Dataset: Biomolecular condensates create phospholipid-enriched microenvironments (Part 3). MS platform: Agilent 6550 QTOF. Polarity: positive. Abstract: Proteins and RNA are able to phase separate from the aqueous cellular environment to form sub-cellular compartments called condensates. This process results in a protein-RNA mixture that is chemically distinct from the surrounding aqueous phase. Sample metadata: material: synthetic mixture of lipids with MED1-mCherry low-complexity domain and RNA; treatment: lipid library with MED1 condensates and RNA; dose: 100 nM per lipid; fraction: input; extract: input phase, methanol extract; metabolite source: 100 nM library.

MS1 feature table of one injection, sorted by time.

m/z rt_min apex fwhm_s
138.091 13.64 1.4e4 5
236.096 13.69 1.4e4 16
60.044 13.77 1.2e4 15
398.074 13.99 4.0e4 18
449.147 14.07 2.8e4 26
555.318 14.12 1.3e4 20
366.258 14.12 1.1e4 13
112.087 14.13 4.6e4 24
418.289 14.13 2.5e4 28
453.304 14.13 2.3e4 25
450.307 14.15 4.4e4 20
83.060 14.15 1.5e4 16
494.335 14.15 9.6e3 10
317.057 14.15 8.8e3 12
463.291 14.15 8.2e3 10
481.302 14.17 1.4e4 17
425.276 14.17 1.1e4 13
365.255 14.18 4.8e4 26
42.032 14.18 3.4e4 22
58.064 14.18 2.1e4 21
449.276 14.18 2.0e4 22
98.071 14.23 1.1e4 13
327.206 14.23 8.2e3 7
60.043 14.27 1.2e4 23
252.240 14.33 1.2e4 25
279.160 14.66 1.7e4 212
235.170 14.66 1.6e4 214
309.206 14.70 1.7e4 138
147.113 14.73 2.5e4 15
371.075 14.83 3.7e4 291
235.170 14.85 1.5e4 14
261.108 14.99 2.2e4 113
323.135 15.24 3.2e4 320
279.160 15.56 1.8e4 32
235.169 15.76 1.6e4 21
131.081 15.79 2.7e4 98
209.117 15.82 3.6e4 224
238.116 15.82 2.9e4 269
119.082 15.87 2.9e4 15
306.130 15.97 2.9e4 132
